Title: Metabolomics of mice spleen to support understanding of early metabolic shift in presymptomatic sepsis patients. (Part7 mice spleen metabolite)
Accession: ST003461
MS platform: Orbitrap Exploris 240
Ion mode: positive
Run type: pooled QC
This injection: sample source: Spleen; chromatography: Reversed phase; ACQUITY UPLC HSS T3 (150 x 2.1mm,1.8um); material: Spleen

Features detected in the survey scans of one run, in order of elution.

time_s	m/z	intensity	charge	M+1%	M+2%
376	408.685	1.2e6	2	51	-
376	470.782	1.1e6	2	43	-
376	538.962	1.1e6	3	81	-
376	761.438	1.1e6	3	133	-
376	523.293	8.7e5	2	65	-
376	804.443	8.7e5	2	91	-
376	297.144	7.8e5	-	-	-
376	460.313	6.6e5	-	-	-
376	704.742	6.1e5	-	-	-
376	565.824	6.0e5	-	-	-
376	447.229	5.1e5	-	-	-
376	754.097	4.8e5	3	140	-
376	807.940	4.1e5	2	119	-
376	541.803	3.7e5	2	68	-
376	571.332	2.8e5	-	-	-
376	796.751	2.8e5	-	-	-
377	762.426	2.3e6	3	74	-
377	484.259	1.7e6	1	46	-
377	246.170	1.4e6	-	-	-
377	555.314	1.2e6	2	49	-
377	498.293	9.2e5	-	-	-
377	729.081	7.9e5	3	102	-
377	566.076	6.8e5	-	-	-
377	527.282	6.2e5	1	31	-
377	520.252	5.8e5	3	90	-
377	423.260	5.6e5	-	-	-
377	573.817	5.2e5	-	-	-
377	780.374	4.9e5	-	-	-
377	842.771	4.7e5	3	78	-
377	855.470	4.4e5	-	-	-
377	515.355	4.4e5	-	-	-
377	642.105	4.3e5	-	-	-
377	765.415	3.6e5	-	-	-
378	275.160	2.7e6	1	14	-
378	643.301	2.0e6	2	73	-
378	507.912	1.2e6	3	73	-
378	70.257	1.2e6	-	-	-
378	518.557	1.1e6	-	-	-
378	315.132	9.1e5	-	-	-
378	561.319	8.5e5	2	65	-
378	659.269	8.3e5	2	47	-
378	397.245	7.4e5	-	-	-
378	451.267	7.0e5	-	-	-
378	548.968	5.7e5	-	-	-
378	72.081	1.9e6	-	-	-
378	761.364	1.9e6	2	89	-
378	527.355	1.1e6	-	-	-
378	777.333	1.0e6	2	87	-
378	403.713	8.5e5	-	-	-
378	430.302	6.8e5	-	-	-
378	787.098	6.0e5	-	-	-
378	346.713	5.2e5	-	-	-
378	786.431	4.7e5	-	-	-
378	520.963	4.2e5	-	-	-
378	742.764	3.9e5	-	-	-
378	599.376	3.3e5	-	-	-
379	213.160	1.9e6	-	-	-
379	658.690	1.8e6	3	77	-
379	532.370	1.7e6	-	-	-
379	324.190	1.4e6	-	-	-
379	441.788	9.5e5	2	57	-
379	185.165	8.8e5	-	-	-
379	269.126	7.3e5	-	-	-
379	456.318	4.3e5	-	-	-
379	743.456	4.2e5	3	193	-
379	227.175	3.5e5	-	-	-
379	428.204	3.5e5	-	-	-
379	548.269	3.3e5	-	-	-
379	359.229	3.2e5	-	-	-
379	169.086	2.7e5	-	-	-
380	267.134	2.8e6	-	-	-
380	467.562	2.6e6	3	71	-
380	700.839	2.3e6	2	82	-
380	330.142	1.7e6	-	-	-
380	447.318	1.5e6	-	-	-
380	492.298	1.4e6	2	51	-
380	132.102	1.2e6	-	-	-
380	496.275	1.2e6	3	75	-
380	552.337	9.2e5	-	-	-
380	331.095	9.1e5	-	-	-
380	538.324	7.4e5	-	-	-
380	574.835	6.2e5	-	-	-
380	497.297	6.0e5	-	-	-
380	467.225	5.8e5	-	-	-
380	390.212	5.7e5	-	-	-
380	338.148	4.4e5	-	-	-
380	687.369	3.7e5	-	-	-
380	579.647	3.2e5	-	-	-
380	355.203	3.2e5	-	-	-
380	535.322	3.0e5	2	82	-
380	754.901	3.0e5	-	-	-
380	601.392	2.8e5	-	-	-
380	563.261	2.7e5	-	-	-
380	211.144	2.7e5	-	-	-
380	295.165	2.2e6	-	-	-
380	452.730	1.9e6	2	49	-
380	381.729	1.8e6	2	31	-
380	527.892	1.5e6	-	-	-
380	443.883	1.5e6	3	85	-
380	665.109	1.5e6	-	-	-
380	665.321	1.5e6	2	78	-
380	781.770	1.4e6	3	139	-
380	729.350	1.3e6	2	91	-
380	486.569	1.2e6	3	83	-
380	528.093	1.1e6	-	-	-
380	664.859	1.0e6	2	84	-
380	527.692	8.5e5	-	-	-
380	187.108	7.6e5	-	-	-
380	672.843	7.6e5	2	68	-
380	316.223	7.5e5	-	-	-
380	909.229	7.3e5	-	-	-
380	766.110	6.6e5	3	112	-
380	673.093	6.5e5	2	94	-
380	908.978	6.4e5	2	99	-
380	73.319	6.0e5	-	-	-
380	432.282	6.0e5	-	-	-
380	575.085	5.9e5	-	-	-
380	886.142	5.7e5	3	129	-
380	897.121	5.6e5	-	-	-
380	475.278	5.5e5	-	-	-
380	762.452	5.5e5	-	-	-
380	528.294	5.3e5	-	-	-
380	586.830	4.8e5	-	-	-
380	73.263	4.7e5	-	-	-
380	390.177	4.0e5	-	-	-
380	303.661	3.7e5	-	-	-
381	557.946	2.6e6	3	97	-
381	397.261	2.4e6	2	38	-
381	574.641	2.3e6	3	81	-
381	130.159	2.1e6	-	-	-
381	292.129	2.0e6	-	-	-
381	259.105	1.6e6	-	-	-
381	269.095	1.3e6	-	-	-
381	353.722	1.1e6	2	29	-
381	836.416	1.0e6	2	83	-
381	481.751	9.5e5	-	-	-
381	907.826	5.7e5	3	180	-
381	330.202	4.8e5	-	-	-
381	727.382	3.3e5	-	-	-
381	908.729	3.2e5	-	-	-
381	861.459	3.0e5	-	-	-
381	183.102	2.9e5	-	-	-
381	678.589	2.7e5	-	-	-
382	517.269	2.6e6	2	58	-
382	681.121	2.2e6	2	116	-
382	693.831	1.5e6	2	72	-
382	546.267	1.5e6	2	63	-
382	462.890	1.1e6	3	86	-
382	199.144	8.7e5	-	-	-
382	843.793	4.4e5	3	139	-
382	417.217	4.4e5	-	-	-
382	633.347	4.0e5	-	-	-
382	385.245	3.6e5	-	-	-
382	421.281	3.4e5	-	-	-
382	564.796	3.2e5	-	-	-
382	414.872	2.7e6	3	57	-
382	662.867	2.0e6	2	115	-
382	621.805	1.9e6	2	78	-
382	327.201	1.6e6	-	-	-
382	698.881	8.1e5	2	95	-
382	627.833	7.9e5	2	65	-
382	699.131	7.8e5	2	62	-
382	393.213	7.6e5	-	-	-
382	530.696	5.1e5	-	-	-
382	839.120	4.4e5	3	196	-
382	883.486	3.9e5	3	164	-
382	503.325	3.3e5	-	-	-
382	419.225	3.2e5	-	-	-
383	319.140	2.0e6	-	-	-
383	333.156	1.6e6	1	18	-
383	483.293	1.5e6	-	-	-
383	287.137	9.7e5	-	-	-
383	657.429	8.0e5	-	-	-
383	404.193	7.9e5	-	-	-
383	262.119	7.3e5	-	-	-
383	728.467	5.4e5	-	-	-
383	253.164	4.0e5	-	-	-
383	623.328	3.5e5	-	-	-
384	757.381	2.6e6	2	78	-
384	582.775	2.3e6	2	63	-
384	433.879	1.8e6	3	57	-
384	188.152	1.5e6	-	-	-
384	723.732	1.1e6	3	115	-
384	272.186	1.0e6	-	-	-
384	384.549	8.9e5	3	68	-
384	684.876	7.1e5	-	-	-
384	495.769	5.4e5	-	-	-
384	736.712	5.3e5	3	117	-
384	684.625	4.8e5	2	128	-
384	512.918	3.6e5	-	-	-
384	634.315	3.4e5	-	-	-
384	596.791	3.2e5	-	-	-
384	439.266	1.3e6	-	-	-
384	471.301	8.8e5	-	-	-
384	601.319	7.8e5	2	70	-
384	756.418	7.4e5	-	-	-
384	734.619	7.0e5	-	-	-
384	332.218	6.6e5	-	-	-
384	801.422	6.3e5	3	103	-
384	458.309	5.5e5	-	-	-
